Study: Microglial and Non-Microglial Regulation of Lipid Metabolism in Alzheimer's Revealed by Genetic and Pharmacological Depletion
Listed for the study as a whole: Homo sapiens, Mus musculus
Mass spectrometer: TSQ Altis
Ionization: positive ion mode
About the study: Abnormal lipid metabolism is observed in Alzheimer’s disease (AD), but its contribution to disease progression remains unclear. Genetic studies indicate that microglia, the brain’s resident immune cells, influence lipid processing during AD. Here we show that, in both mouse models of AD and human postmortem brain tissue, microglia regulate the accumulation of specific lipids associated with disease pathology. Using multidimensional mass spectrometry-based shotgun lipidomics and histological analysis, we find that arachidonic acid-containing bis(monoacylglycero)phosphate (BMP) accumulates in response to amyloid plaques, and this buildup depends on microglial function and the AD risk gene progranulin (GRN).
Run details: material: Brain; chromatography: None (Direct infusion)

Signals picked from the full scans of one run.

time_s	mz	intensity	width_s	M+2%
3	898.4	4.8e5	20	-
3	638.9	4.0e5	5	-
4	896.8	4.5e5	6	-
4	677.9	4.4e5	3	-
4	837.8	3.9e5	4	-
4	661.3	8.1e5	4	-
4	872.1	4.1e5	5	-
4	919.2	4.1e5	5	-
5	872.9	5.1e5	4	-
5	562.5	4.3e5	8	-
5	967.2	4.1e5	5	-
5	605.5	4.0e5	3	-
6	606.6	4.3e5	6	-
6	806.0	4.1e5	6	-
6	963.0	4.1e5	2	-
6	726.0	4.0e5	6	-
6	586.1	3.9e5	7	-
6	802.1	4.5e5	4	-
6	576.6	4.4e5	8	-
6	864.2	3.9e5	6	-
6	804.0	3.9e5	5	-
6	720.9	3.9e5	6	-
7	762.2	5.0e5	6	-
7	853.8	5.0e5	10	-
7	960.5	4.8e5	15	-
7	915.1	4.5e5	3	-
7	894.1	6.1e5	2	-
7	732.8	4.3e5	9	-
7	965.1	4.3e5	5	-
7	915.8	4.2e5	3	-
7	601.7	4.1e5	12	-
7	578.8	4.0e5	24	-
7	636.8	3.8e5	11	-
7	590.7	3.8e5	5	-
8	571.0	5.4e5	5	-
8	930.1	5.2e5	4	-
8	983.5	4.1e5	9	-
8	906.4	5.0e5	15	-
8	927.0	4.0e5	8	-
8	603.4	4.0e5	19	-
9	950.8	4.4e5	7	-
9	511.9	4.2e5	5	-
9	627.9	4.0e5	9	-
9	901.6	4.8e5	5	-
9	829.4	4.6e5	29	-
9	952.4	4.4e5	9	-
9	922.0	4.3e5	5	-
9	867.8	4.3e5	16	-
9	748.1	4.0e5	5	-
9	918.8	3.9e5	9	-
10	820.2	5.8e5	7	-
10	589.4	5.6e5	7	-
10	915.5	5.6e5	31	-
10	890.8	4.4e5	9	-
10	852.7	4.4e5	7	-
10	836.0	4.3e5	5	-
10	985.7	4.2e5	9	-
10	995.4	4.2e5	5	-
10	777.0	4.1e5	6	-
10	786.7	8.0e5	7	-
10	728.4	7.8e5	6	-
10	752.9	6.4e5	3	-
10	904.5	4.8e5	10	-
10	952.8	4.5e5	7	-
10	631.9	4.3e5	12	-
10	598.6	4.3e5	10	-
10	993.8	4.2e5	19	-
10	884.0	4.2e5	11	-
10	987.6	4.1e5	12	-
10	717.2	4.0e5	2	-
11	821.7	6.5e5	4	-
11	913.0	4.9e5	8	-
11	966.3	4.3e5	7	-
11	918.1	4.3e5	9	-
11	759.9	4.1e5	11	-
11	900.3	4.0e5	18	-
11	561.1	3.8e5	23	-
11	903.9	5.4e5	3	-
11	842.9	5.0e5	7	-
11	713.4	4.9e5	20	-
11	860.3	4.1e5	8	-
11	825.7	4.0e5	13	-
11	938.9	4.0e5	6	-
12	764.9	7.6e5	5	-
12	588.8	5.4e5	3	-
12	838.8	4.9e5	8	-
12	530.3	4.3e5	27	-
12	955.8	4.1e5	7	-
12	600.3	3.9e5	16	-
12	687.2	3.9e5	16	-
12	752.5	6.9e5	25	-
12	525.5	5.7e5	4	-
12	687.7	5.3e5	9	-
12	927.5	4.6e5	19	-
12	553.0	4.4e5	28	-
12	720.9	4.4e5	11	-
12	847.3	4.2e5	5	-
12	559.1	4.1e5	9	-
12	510.4	4.0e5	5	-
12	934.2	3.9e5	4	-
13	730.4	5.9e5	24	-
13	748.4	5.4e5	5	-
13	596.3	5.1e5	26	-
13	905.2	4.5e5	8	-
13	867.3	4.2e5	17	-
13	612.5	4.1e5	13	-
13	639.5	3.9e5	5	-
13	700.2	6.0e5	3	-
13	855.0	4.9e5	3	-
13	874.0	4.4e5	6	-
13	512.6	4.1e5	7	-
13	944.9	4.1e5	3	-
13	604.8	3.8e5	24	-
13	810.1	3.8e5	11	-
13	628.7	3.8e5	9	-
14	705.6	6.4e5	18	-
14	963.8	5.2e5	10	-
14	886.4	4.9e5	7	-
14	964.5	4.8e5	8	-
14	951.8	4.7e5	4	-
14	992.0	4.6e5	4	-
14	688.5	4.2e5	9	-
14	647.9	4.0e5	20	-
14	785.4	5.7e5	6	-
14	966.7	5.4e5	5	-
14	905.6	5.0e5	17	-
14	969.7	4.6e5	20	-
14	728.6	4.1e5	15	-
14	886.9	4.0e5	6	-
14	836.0	3.9e5	6	-
14	893.0	3.9e5	6	-
15	639.9	6.3e5	18	-
15	746.9	5.8e5	6	-
15	641.3	5.1e5	13	-
15	636.4	5.0e5	18	-
15	823.1	5.0e5	9	-
15	938.4	4.7e5	8	-
15	641.9	4.5e5	6	-
15	907.4	4.3e5	11	-
15	913.3	4.3e5	11	-
15	990.7	3.9e5	20	-
15	657.2	5.8e5	4	-
15	976.1	5.1e5	9	-
15	988.2	4.9e5	3	-
15	918.4	4.6e5	16	-
15	582.3	4.5e5	3	-
15	982.1	4.1e5	4	-
15	635.4	3.9e5	17	-
16	824.2	4.8e5	15	-
16	965.9	4.8e5	8	-
16	686.8	4.5e5	11	-
16	931.2	4.5e5	2	-
16	731.1	4.3e5	8	-
16	971.3	4.3e5	18	-
16	707.4	4.0e5	26	-
16	957.2	6.1e5	8	-
16	607.5	4.9e5	7	-
16	951.0	4.7e5	7	-
16	864.2	4.0e5	13	-
16	552.5	3.9e5	4	-
16	580.9	3.9e5	18	-
17	805.8	6.4e5	3	-
17	961.7	5.3e5	26	-
17	914.6	5.2e5	28	-
17	772.0	5.1e5	8	-
17	622.3	3.9e5	23	-
17	556.2	3.8e5	7	-
17	724.1	7.5e5	6	-
17	725.4	6.4e5	30	-
17	888.1	4.7e5	8	-
17	587.8	4.2e5	9	-
17	988.5	4.2e5	8	-
17	859.0	4.1e5	7	-
17	744.1	4.0e5	5	-
18	932.7	5.9e5	9	-
18	631.5	5.3e5	19	-
18	557.0	5.2e5	16	-
18	852.6	5.1e5	10	-
18	896.7	5.0e5	15	-
18	995.8	5.0e5	9	-
18	762.2	4.9e5	6	-
18	889.6	4.7e5	31	-
18	864.6	4.6e5	25	-
18	871.9	4.5e5	3	-
18	809.7	4.3e5	3	-
18	951.4	4.3e5	13	-
18	514.9	4.2e5	19	-
18	923.8	4.0e5	16	-
18	933.4	4.0e5	9	-
18	780.2	9.2e5	5	-
18	564.9	8.7e5	9	-
18	803.3	6.5e5	8	-
18	589.2	6.1e5	45	-
18	881.6	4.8e5	20	-
18	939.4	4.5e5	16	-
18	898.6	4.4e5	8	-
18	886.6	4.3e5	13	-
18	559.0	4.3e5	17	-
18	902.3	4.2e5	20	-
18	970.5	4.1e5	10	-
18	935.6	4.1e5	16	-
18	942.5	4.0e5	15	-
18	979.7	4.0e5	8	-
19	595.0	8.3e5	20	-
19	827.6	7.2e5	3	-
19	661.2	5.3e5	8	-
19	786.2	5.2e5	3	-
19	935.2	4.3e5	11	-
19	632.9	4.0e5	4	-
19	568.4	3.9e5	3	-
19	802.2	6.2e5	8	-
19	926.2	6.1e5	9	-
19	758.2	5.1e5	8	-
19	960.1	4.1e5	6	-
19	544.7	3.9e5	5	-
19	615.7	3.8e5	11	-
20	754.1	8.2e5	8	-
20	753.2	6.8e5	5	-
20	613.2	4.5e5	7	-
20	952.8	4.4e5	10	-
20	917.9	4.0e5	22	-
20	574.7	4.0e5	7	-
20	845.0	4.0e5	11	-
20	862.8	3.9e5	6	-
20	626.2	3.9e5	4	-
20	924.4	3.8e5	22	-
20	711.6	7.3e5	5	-
20	903.6	5.6e5	15	-
20	937.0	5.1e5	7	-
20	928.3	4.3e5	4	-
20	986.2	4.1e5	20	-
20	605.3	4.0e5	9	-
20	884.4	3.8e5	13	-
20	657.9	3.8e5	6	-
20	905.1	3.8e5	4	-
21	876.0	4.9e5	9	-
21	987.6	4.7e5	11	-
21	970.2	4.2e5	4	-
21	973.9	4.2e5	11	-
21	600.6	4.1e5	19	-
21	870.8	3.8e5	7	-
21	858.6	5.0e5	4	-
21	928.9	4.9e5	3	-
21	910.3	4.5e5	7	-
21	640.7	4.0e5	9	-
21	924.8	3.9e5	11	-
21	938.9	3.9e5	6	-
21	627.1	3.9e5	18	-
22	915.1	5.1e5	5	-
22	941.0	4.6e5	8	-
22	819.8	4.6e5	5	-
22	618.5	4.6e5	5	-
22	609.3	4.5e5	8	-
22	620.4	4.5e5	14	-
22	878.4	4.5e5	3	-
22	865.0	4.4e5	12	-
22	982.2	4.2e5	11	-
22	922.5	4.2e5	10	-
22	979.2	4.1e5	4	-
22	632.8	4.1e5	7	-
22	634.3	3.8e5	16	-
22	980.6	3.8e5	15	-
22	786.6	1.7e6	14	-
22	909.4	4.8e5	20	-
22	562.0	4.8e5	7	-
22	554.7	4.6e5	6	-
22	991.5	4.3e5	13	-
22	619.1	4.3e5	6	-
22	669.7	4.2e5	6	-
22	519.2	4.2e5	23	-
22	975.9	4.0e5	9	-
22	702.5	4.0e5	11	-
22	633.6	3.8e5	3	-
23	756.5	6.9e5	294	-
23	972.9	4.7e5	4	-
23	706.2	4.7e5	8	-
23	868.4	4.6e5	22	-
23	876.5	4.6e5	22	-
23	950.5	4.3e5	9	-
23	988.9	4.1e5	6	-
23	786.3	7.4e5	3	-
23	523.3	6.9e5	8	-
23	998.3	5.6e5	3	-
23	945.0	5.1e5	13	-
23	587.1	5.1e5	15	-
23	883.1	5.1e5	16	-
23	823.1	4.5e5	6	-
23	657.6	4.4e5	8	-
23	940.5	4.2e5	26	-
23	897.1	4.0e5	9	-
23	672.7	3.9e5	13	-
23	985.2	3.8e5	19	-
24	750.8	5.2e5	4	-
24	922.0	5.0e5	9	-
24	596.9	5.0e5	9	-
24	899.5	4.8e5	8	-
24	659.4	4.7e5	13	-
24	917.3	4.4e5	22	-
24	805.8	4.1e5	4	-
24	802.8	6.2e5	9	-
24	617.0	6.0e5	7	-
24	889.0	5.4e5	21	-
24	932.1	5.2e5	5	-
24	562.1	4.9e5	10	-
24	589.4	4.9e5	6	-
24	959.6	4.8e5	14	-
24	763.0	4.7e5	5	-
24	599.2	4.6e5	14	-
24	647.0	4.6e5	9	-
24	911.2	4.5e5	4	-
24	980.1	4.4e5	5	-
24	919.4	4.3e5	9	-
24	629.8	4.3e5	12	-
24	910.1	4.0e5	8	-
24	875.2	3.9e5	11	-
24	651.9	3.9e5	5	-
25	778.6	6.5e5	27	-
25	613.4	6.0e5	27	-
25	674.4	5.3e5	290	-
25	826.0	4.5e5	5	-
25	974.9	4.5e5	6	-
25	675.2	4.4e5	47	-
25	837.1	4.2e5	5	-
25	512.4	4.2e5	4	-
25	966.2	4.1e5	10	-
25	649.9	4.0e5	8	-
25	878.1	3.9e5	10	-
25	933.5	3.9e5	9	-
25	556.5	3.9e5	5	-
25	983.1	3.8e5	14	-
25	850.5	6.0e5	7	-
25	779.8	5.4e5	3	-
25	597.9	4.9e5	12	-
26	853.7	4.5e5	4	-
26	543.9	4.0e5	11	-
26	986.9	4.0e5	5	-
26	639.3	4.0e5	9	-
26	854.5	5.9e5	26	-
26	953.2	4.0e5	3	-
27	898.1	6.0e5	7	-
27	724.1	5.4e5	7	-
27	881.0	5.2e5	7	-
27	920.3	4.2e5	9	-
27	525.6	4.1e5	4	-
27	830.2	4.1e5	5	-
27	686.8	4.0e5	13	-
27	625.5	3.8e5	9	-
27	890.4	6.6e5	19	-
27	550.8	5.6e5	26	-
27	832.7	5.5e5	6	-
27	785.6	5.1e5	3	-
27	839.0	4.8e5	3	-
27	981.7	4.6e5	14	-
27	857.3	4.5e5	26	-
27	605.6	4.2e5	11	-
27	582.8	4.1e5	10	-
27	908.2	4.0e5	6	-
27	901.9	3.9e5	6	-
28	710.4	1.1e6	2	-
28	727.1	4.6e5	12	-
28	851.6	4.1e5	4	-
28	706.0	3.9e5	5	-
28	594.4	3.8e5	5	-
28	617.2	5.5e5	7	-
28	915.0	4.8e5	4	-
28	852.1	4.4e5	8	-
28	574.5	4.0e5	33	-
29	651.4	7.0e5	6	-
29	750.5	6.3e5	282	-
29	548.7	5.4e5	3	-
29	960.2	4.7e5	15	-
29	880.6	4.7e5	5	-
29	995.5	4.3e5	21	-
29	567.1	4.2e5	15	-
29	975.4	4.1e5	21	-
29	882.2	4.0e5	20	-
29	976.9	3.8e5	4	-
29	563.3	4.9e5	26	-
29	951.7	4.1e5	30	-
29	638.8	3.9e5	29	-
30	885.5	6.0e5	7	-
30	886.1	5.5e5	21	-
30	888.6	5.5e5	18	-
30	989.7	5.3e5	27	-
30	910.7	4.5e5	11	-
30	943.4	4.5e5	15	-
30	892.9	4.4e5	5	-
30	997.6	4.1e5	6	-
30	587.4	3.9e5	17	-
30	577.9	3.8e5	24	-
30	834.8	6.6e5	4	-
30	966.5	5.1e5	11	-
30	736.0	4.8e5	7	-
30	974.5	4.1e5	21	-
30	981.0	4.1e5	8	-
31	808.3	9.6e5	2	-
31	734.0	5.7e5	10	-
31	589.4	4.3e5	11	-
31	837.1	4.0e5	5	-
31	598.3	4.3e5	4	-
